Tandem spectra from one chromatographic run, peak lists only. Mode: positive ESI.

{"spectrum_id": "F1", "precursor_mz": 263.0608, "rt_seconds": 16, "peaks": [[115.036, 1267], [118.063, 543], [122.070, 10000], [143.019, 603], [144.047, 2549], [150.071, 513], [161.028, 860], [166.032, 588], [173.041, 920], [173.988, 634], [179.033, 573], [180.041, 558], [189.027, 513], [191.037, 573], [203.037, 1946], [205.035, 724], [221.054, 543], [245.079, 739], [246.089, 573], [261.082, 1161], [261.150, 995], [263.059, 2188]]}

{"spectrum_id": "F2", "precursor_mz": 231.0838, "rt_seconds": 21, "peaks": [[84.078, 867], [85.030, 975], [87.043, 867], [87.100, 704], [89.077, 704], [111.013, 759], [114.067, 1193], [116.070, 732], [131.964, 894], [135.089, 704], [142.085, 786], [145.031, 948], [168.105, 759], [174.075, 948], [185.097, 840], [202.055, 894], [207.023, 813], [208.972, 1301], [214.106, 1301], [224.123, 759], [229.044, 786], [231.083, 10000]]}

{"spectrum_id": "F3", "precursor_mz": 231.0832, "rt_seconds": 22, "peaks": [[88.077, 925], [97.968, 700], [112.071, 609], [114.066, 1241], [115.036, 812], [116.068, 1219], [132.099, 587], [144.959, 812], [146.029, 632], [146.961, 587], [158.019, 655], [159.002, 700], [166.049, 903], [171.075, 745], [173.064, 587], [185.035, 993], [187.113, 632], [190.965, 1558], [191.038, 767], [194.080, 722], [215.007, 970], [231.084, 10000]]}

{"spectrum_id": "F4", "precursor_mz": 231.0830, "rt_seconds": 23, "peaks": [[84.079, 474], [85.028, 400], [111.044, 415], [116.980, 474], [127.039, 400], [141.021, 474], [143.105, 430], [152.079, 459], [160.968, 400], [166.983, 459], [168.119, 444], [171.001, 444], [177.039, 430], [185.041, 607], [186.076, 682], [188.990, 593], [190.964, 711], [192.995, 444], [213.078, 711], [223.021, 518], [225.024, 474], [231.083, 10000]]}

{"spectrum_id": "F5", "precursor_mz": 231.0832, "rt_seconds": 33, "peaks": [[101.059, 936], [113.962, 1027], [140.005, 1329], [144.964, 574], [144.981, 604], [148.975, 997], [149.940, 876], [151.963, 604], [158.012, 574], [158.965, 665], [159.979, 634], [162.992, 997], [165.815, 1208], [173.110, 967], [178.099, 544], [179.040, 997], [181.003, 665], [202.979, 815], [204.108, 846], [204.930, 544], [215.098, 755], [231.085, 10000]]}

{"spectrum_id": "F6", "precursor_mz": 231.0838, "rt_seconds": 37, "peaks": [[84.958, 799], [86.096, 593], [97.027, 670], [97.066, 721], [98.062, 953], [98.971, 619], [113.062, 645], [113.962, 593], [116.984, 799], [121.105, 825], [132.098, 619], [140.068, 721], [156.075, 567], [160.110, 541], [162.966, 1263], [168.109, 619], [177.021, 748], [190.992, 567], [192.970, 567], [195.017, 696], [209.002, 1547], [231.084, 10000]]}

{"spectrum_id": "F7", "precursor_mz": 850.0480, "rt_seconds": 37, "peaks": [[175.989, 959], [244.172, 697], [299.926, 654], [360.929, 632], [367.977, 654], [393.944, 610], [445.490, 654], [448.209, 610], [451.956, 1068], [461.002, 654], [461.912, 762], [468.941, 762], [475.902, 676], [507.499, 719], [543.967, 719], [564.969, 697], [675.978, 915], [676.987, 784], [807.877, 719], [808.004, 10000], [809.002, 2440], [850.044, 5469]]}

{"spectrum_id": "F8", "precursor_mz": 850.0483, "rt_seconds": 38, "peaks": [[113.033, 718], [224.935, 539], [319.930, 718], [333.105, 638], [360.931, 499], [370.066, 718], [376.927, 579], [380.971, 619], [428.023, 659], [441.981, 499], [443.018, 499], [471.967, 559], [479.527, 599], [503.017, 699], [558.569, 798], [645.187, 559], [665.814, 519], [675.974, 1816], [770.930, 659], [807.998, 10000], [809.002, 878], [850.057, 2974]]}

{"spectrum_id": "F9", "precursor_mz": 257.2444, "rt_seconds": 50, "peaks": [[124.085, 1179], [127.048, 1462], [128.892, 1321], [132.955, 2123], [150.103, 1273], [150.968, 1746], [155.867, 1604], [155.974, 4763], [173.953, 1132], [173.984, 10000], [191.999, 1321], [192.978, 1415], [209.992, 1556], [214.072, 1226], [214.155, 1650], [215.995, 1746], [219.014, 1226], [228.135, 1179], [228.954, 1462], [232.130, 1226], [239.156, 1085], [240.027, 1226]]}

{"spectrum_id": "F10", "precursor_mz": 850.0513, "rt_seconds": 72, "peaks": [[224.014, 536], [227.980, 536], [267.989, 659], [317.935, 585], [320.941, 610], [334.127, 756], [365.932, 585], [369.125, 561], [509.340, 536], [523.960, 829], [537.167, 707], [543.959, 561], [566.967, 634], [579.882, 536], [615.980, 829], [656.952, 707], [675.986, 2634], [693.995, 1146], [807.937, 1268], [808.001, 10000], [809.005, 1659], [850.051, 3562]]}

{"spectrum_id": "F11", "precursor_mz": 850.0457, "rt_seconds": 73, "peaks": [[137.036, 608], [236.062, 658], [278.077, 709], [294.907, 836], [431.953, 861], [436.941, 658], [439.989, 582], [526.710, 937], [544.009, 810], [552.021, 759], [559.711, 709], [563.967, 1266], [565.049, 962], [635.975, 582], [655.971, 1013], [675.945, 582], [756.974, 608], [807.996, 10000], [808.971, 709], [809.005, 1190], [810.027, 633], [850.049, 3569]]}

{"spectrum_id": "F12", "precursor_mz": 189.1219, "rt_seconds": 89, "peaks": [[86.095, 2883], [96.041, 676], [97.023, 811], [118.066, 721], [130.072, 1306], [132.102, 3647], [143.118, 2388], [144.027, 630], [145.083, 1126], [146.062, 1577], [158.090, 1261], [161.011, 1711], [165.027, 811], [171.072, 721], [171.107, 676], [177.011, 1351], [179.065, 946], [189.122, 10000]]}

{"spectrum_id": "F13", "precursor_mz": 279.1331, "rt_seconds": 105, "peaks": [[84.056, 1809], [95.050, 2211], [98.063, 2010], [98.973, 1558], [110.076, 2061], [116.071, 8994], [116.979, 3315], [117.067, 1508], [118.066, 1558], [118.085, 1658], [120.081, 3870], [134.063, 1809], [136.075, 10000], [176.075, 1709], [177.007, 1658], [185.109, 2211], [192.036, 1959], [220.026, 1508], [231.111, 2764], [260.101, 1809], [277.121, 1909], [279.131, 5024]]}

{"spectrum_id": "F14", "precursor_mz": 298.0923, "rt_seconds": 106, "peaks": [[87.056, 1216], [116.070, 1368], [134.058, 1141], [136.064, 3042], [166.091, 1255], [172.043, 1749], [177.033, 1179], [186.056, 1331], [192.029, 3118], [208.065, 1255], [209.073, 1141], [214.111, 1103], [219.051, 1711], [223.090, 1331], [223.143, 1711], [236.036, 1179], [262.072, 2661], [266.054, 1179], [279.061, 2206], [281.158, 1331], [296.133, 1216], [298.091, 10000]]}

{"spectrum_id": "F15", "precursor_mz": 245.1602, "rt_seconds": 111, "peaks": [[86.071, 1283], [86.095, 2340], [112.085, 1019], [114.064, 3396], [116.073, 1094], [139.055, 1057], [170.099, 1094], [182.059, 944], [185.115, 1245], [192.037, 1434], [198.113, 981], [199.103, 1207], [200.070, 1132], [202.056, 1132], [211.068, 981], [217.096, 1019], [218.128, 1283], [227.046, 1207], [228.049, 1019], [228.146, 1584], [240.055, 981], [245.160, 10000]]}

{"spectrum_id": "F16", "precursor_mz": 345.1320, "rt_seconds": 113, "peaks": [[110.070, 1118], [150.054, 1312], [151.057, 1089], [152.081, 1006], [153.141, 1033], [163.070, 1006], [165.053, 1340], [166.078, 1201], [185.134, 1118], [231.167, 1145], [281.089, 1173], [283.125, 1257], [284.116, 2458], [285.140, 1648], [286.131, 1620], [297.144, 1061], [327.153, 1061], [328.134, 1118], [338.137, 1033], [343.148, 1089], [343.177, 2988], [345.131, 10000]]}

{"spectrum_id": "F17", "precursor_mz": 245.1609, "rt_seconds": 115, "peaks": [[98.097, 756], [98.973, 706], [99.005, 731], [114.067, 8237], [128.107, 831], [132.102, 1561], [133.035, 680], [140.082, 731], [141.057, 756], [148.093, 831], [156.078, 1385], [157.084, 1284], [174.092, 907], [177.084, 1234], [181.124, 1108], [187.087, 781], [193.071, 706], [198.107, 680], [202.095, 1385], [230.074, 756], [230.097, 756], [245.162, 10000]]}

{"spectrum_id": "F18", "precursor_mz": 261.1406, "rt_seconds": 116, "peaks": [[86.097, 6224], [104.051, 8444], [118.064, 5778], [129.067, 7111], [132.084, 10000], [147.119, 7334], [153.008, 8003], [156.075, 6669], [170.057, 6669], [175.053, 6669], [183.152, 6447], [186.065, 6669], [188.068, 8671], [192.085, 8225], [192.107, 5778], [214.070, 8890], [214.102, 6224], [225.108, 8444], [245.094, 8890], [246.095, 6001], [247.072, 7111], [251.150, 7334]]}

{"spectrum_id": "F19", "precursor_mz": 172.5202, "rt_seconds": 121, "peaks": [[95.053, 765], [109.966, 957], [113.962, 2678], [116.076, 789], [121.008, 1100], [126.956, 574], [127.977, 598], [128.065, 598], [131.976, 1675], [132.042, 526], [132.951, 694], [138.010, 765], [148.040, 5527], [150.031, 718], [150.091, 670], [155.970, 646], [156.100, 1578], [161.011, 10000], [161.045, 1124], [162.033, 2798], [169.021, 718], [170.016, 5527]]}

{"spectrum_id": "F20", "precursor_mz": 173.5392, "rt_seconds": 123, "peaks": [[113.959, 1202], [127.978, 1550], [128.091, 1279], [129.997, 1589], [130.089, 1473], [131.974, 3372], [132.962, 1434], [137.967, 1395], [139.012, 3101], [146.058, 1473], [147.018, 4031], [148.009, 1705], [148.042, 5933], [151.046, 1395], [152.051, 1395], [155.976, 1860], [161.012, 10000], [161.045, 2830], [162.027, 4883], [162.053, 1744], [170.014, 4768], [171.038, 1202]]}

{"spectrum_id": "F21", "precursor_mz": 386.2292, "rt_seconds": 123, "peaks": [[110.069, 1061], [114.065, 974], [116.074, 991], [140.082, 643], [151.045, 782], [156.078, 800], [170.077, 817], [183.114, 922], [192.067, 887], [208.048, 661], [224.144, 765], [255.985, 626], [311.074, 626], [318.205, 643], [318.670, 661], [338.206, 731], [340.225, 1565], [340.890, 661], [345.987, 626], [369.156, 939], [384.216, 2556], [386.227, 10000]]}

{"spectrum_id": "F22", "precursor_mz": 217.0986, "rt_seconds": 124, "peaks": [[84.070, 744], [86.091, 490], [115.053, 671], [115.999, 363], [131.974, 435], [135.078, 671], [144.081, 10000], [145.028, 635], [150.966, 526], [152.146, 690], [155.974, 671], [157.081, 363], [171.040, 526], [173.985, 1252], [188.068, 363], [195.012, 563], [196.042, 617], [198.114, 998], [200.068, 399], [208.026, 363], [212.001, 508], [217.098, 7349]]}

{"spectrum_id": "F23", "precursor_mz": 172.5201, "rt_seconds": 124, "peaks": [[109.101, 912], [109.972, 1053], [113.960, 1228], [126.086, 1544], [131.970, 842], [132.030, 1719], [138.008, 1017], [139.019, 1299], [144.044, 1263], [147.014, 3052], [148.039, 4385], [149.043, 877], [150.966, 912], [156.014, 912], [156.100, 2703], [161.013, 10000], [161.052, 1404], [162.027, 2280], [162.053, 2983], [164.799, 877], [167.010, 983], [170.015, 4526]]}

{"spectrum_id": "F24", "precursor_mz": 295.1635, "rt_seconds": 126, "peaks": [[81.071, 450], [102.052, 363], [134.061, 463], [136.073, 475], [175.109, 350], [179.050, 375], [189.087, 475], [195.112, 1652], [196.928, 400], [200.138, 400], [201.066, 400], [202.123, 363], [210.090, 400], [212.103, 413], [231.071, 739], [231.117, 388], [236.064, 425], [240.056, 663], [249.161, 714], [278.093, 475], [293.184, 626], [295.164, 10000]]}

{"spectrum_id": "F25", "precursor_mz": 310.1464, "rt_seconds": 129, "peaks": [[116.071, 995], [119.078, 434], [146.028, 1543], [150.062, 599], [158.119, 434], [160.054, 434], [168.075, 408], [173.066, 421], [176.021, 383], [178.077, 497], [179.075, 536], [181.107, 408], [189.069, 421], [192.088, 434], [208.009, 383], [245.225, 459], [247.097, 434], [254.959, 472], [263.232, 1097], [274.089, 396], [295.097, 383], [310.148, 10000]]}

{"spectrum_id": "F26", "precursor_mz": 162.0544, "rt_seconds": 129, "peaks": [[83.953, 734], [84.081, 734], [119.971, 540], [123.002, 888], [144.047, 656], [159.024, 425], [162.056, 10000]]}

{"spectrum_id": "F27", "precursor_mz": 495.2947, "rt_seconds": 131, "peaks": [[91.055, 544], [112.113, 611], [142.089, 651], [213.089, 1022], [225.065, 518], [225.088, 930], [226.093, 876], [253.090, 505], [256.133, 558], [262.768, 505], [275.056, 664], [329.159, 544], [350.149, 810], [366.180, 584], [421.211, 1342], [422.211, 505], [466.273, 2642], [474.142, 624], [493.175, 544], [493.218, 1195], [493.290, 1063], [495.297, 10000]]}

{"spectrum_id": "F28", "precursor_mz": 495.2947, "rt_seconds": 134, "peaks": [[86.094, 358], [155.120, 438], [156.123, 418], [159.092, 388], [181.055, 408], [213.086, 488], [213.121, 378], [225.092, 1115], [243.134, 368], [252.091, 418], [285.171, 388], [313.113, 408], [324.140, 378], [335.132, 438], [350.175, 408], [367.099, 368], [452.278, 428], [466.270, 1254], [475.151, 388], [492.208, 458], [493.270, 975], [495.298, 10000]]}

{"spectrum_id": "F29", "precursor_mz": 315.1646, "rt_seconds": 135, "peaks": [[85.027, 840], [114.065, 10000], [123.043, 840], [208.021, 942], [208.098, 1069], [210.111, 1196], [229.181, 865], [236.103, 967], [241.169, 942], [246.036, 942], [250.101, 1730], [253.117, 1399], [270.130, 1577], [277.114, 1247], [278.100, 3562], [296.696, 865], [297.159, 1527], [299.103, 992], [313.110, 1094], [313.149, 1553], [313.316, 865], [315.165, 4224]]}

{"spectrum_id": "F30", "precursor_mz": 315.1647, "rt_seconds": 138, "peaks": [[114.068, 5322], [115.067, 2808], [116.073, 2512], [126.055, 2266], [132.103, 2610], [138.065, 2610], [149.059, 3989], [203.143, 2561], [209.027, 8472], [209.099, 2463], [236.090, 10000], [250.111, 2856], [253.118, 8027], [260.089, 6553], [269.163, 2266], [271.103, 2266], [278.108, 6699], [279.106, 3447], [297.037, 2610], [305.142, 2661], [313.152, 4680], [315.166, 8569]]}

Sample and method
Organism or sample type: Mus musculus
Acquired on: maXis
Health: autism spectrum disorder model
Title: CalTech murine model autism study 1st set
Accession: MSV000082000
